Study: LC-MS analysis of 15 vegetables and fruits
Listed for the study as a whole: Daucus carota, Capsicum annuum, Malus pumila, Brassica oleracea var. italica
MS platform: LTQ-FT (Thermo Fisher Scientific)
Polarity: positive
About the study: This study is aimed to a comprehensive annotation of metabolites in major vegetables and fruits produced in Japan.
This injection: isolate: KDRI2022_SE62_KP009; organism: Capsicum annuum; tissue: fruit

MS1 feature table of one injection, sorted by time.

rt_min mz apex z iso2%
60.79 534.289 1.7e4 - -
60.79 273.075 1.3e4 - -
60.86 771.379 1.3e5 1 13
60.86 806.416 1.1e5 1 -
60.86 301.216 3.4e4 1 -
60.91 319.226 2.2e4 - -
60.91 753.366 1.3e4 - -
60.96 901.443 8.0e4 1 -
60.96 1351.736 3.0e4 - -
60.96 925.897 2.9e4 - -
60.96 962.238 2.1e4 - -
60.96 573.167 2.0e4 - -
60.96 959.682 1.9e4 - -
60.96 447.151 1.8e4 - -
60.96 560.328 1.6e4 - -
60.96 750.982 1.4e4 - -
61.01 926.396 1.6e5 2 -
61.01 918.409 1.1e5 2 -
61.01 823.369 2.9e4 - -
61.01 753.230 2.7e4 - -
61.01 969.424 2.5e4 - -
61.01 748.641 2.4e4 - -
61.01 843.094 2.4e4 - -
61.01 911.422 2.3e4 - -
61.01 735.219 2.1e4 - -
61.01 1369.767 2.0e4 - -
61.01 771.234 1.8e4 - -
61.01 579.346 1.8e4 - -
61.01 675.322 1.3e4 - -
61.01 860.397 1.1e4 - -
61.04 517.318 1.6e4 - -
61.04 1004.444 1.5e4 - -
61.04 986.450 1.2e4 - -
61.12 460.326 2.6e4 - -
61.15 1079.549 2.8e4 - -
61.19 463.269 5.9e4 - -
61.19 615.388 2.6e4 - -
61.23 481.278 5.7e4 1 -
61.23 1205.697 1.6e4 - -
61.23 592.207 1.4e4 - -
61.27 1189.690 6.2e4 1 -
61.27 614.739 5.0e4 - -
61.27 935.386 4.0e4 - -
61.27 697.343 3.2e4 - -
61.27 1275.697 2.4e4 - -
61.27 959.670 2.1e4 - -
61.27 1021.446 2.1e4 - -
61.27 972.409 1.8e4 - -
61.27 430.267 1.3e4 - -
61.32 719.523 1.4e5 1 -
61.32 825.389 1.3e5 1 -
61.32 961.411 1.3e5 2 -
61.32 857.242 1.3e5 1 -
61.32 847.573 1.2e5 1 16
61.32 739.390 1.2e5 1 -
61.32 1009.621 1.1e5 1 23
61.32 859.393 1.1e5 1 -
61.32 1149.497 1.1e5 1 27
61.32 497.114 1.1e5 1 -
61.32 865.581 9.6e4 1 -
61.32 823.374 8.7e4 1 -
61.32 413.268 8.6e4 1 -
61.32 863.565 8.5e4 1 -
61.32 575.182 8.0e4 1 -
61.32 479.103 7.8e4 - -
61.32 821.222 7.2e4 - -
61.32 559.327 6.7e4 1 -
61.32 677.176 6.3e4 - -
61.32 449.289 6.3e4 1 -
61.32 393.102 6.2e4 - -
61.32 661.323 6.1e4 1 -
61.32 1437.750 5.7e4 1 -
61.32 677.021 5.6e4 - -
61.32 1167.508 5.6e4 - -
61.32 675.749 5.6e4 - -
61.32 1007.473 5.4e4 - -
61.32 674.482 5.2e4 - -
61.32 557.171 5.1e4 - -
61.32 1455.762 4.8e4 1 -
61.32 623.145 4.8e4 - -
61.32 1003.433 4.6e4 1 -
61.32 614.275 4.3e4 - -
61.32 874.269 4.3e4 - -
61.32 991.612 4.0e4 - -
61.32 595.345 4.0e4 - -
61.32 612.645 3.8e4 - -
61.32 951.420 3.7e4 - -
61.32 395.258 3.6e4 - -
61.32 671.963 3.1e4 - -
61.32 538.139 2.8e4 - -
61.32 271.242 2.7e4 - -
61.32 541.314 2.7e4 - -
61.32 1129.629 2.5e4 - -
61.32 670.707 2.4e4 - -
61.32 461.092 2.3e4 - -
61.32 846.067 2.2e4 1 -
61.32 249.060 2.2e4 - -
61.32 1257.689 2.1e4 - -
61.32 290.087 2.1e4 - -
61.32 521.149 2.0e4 - -
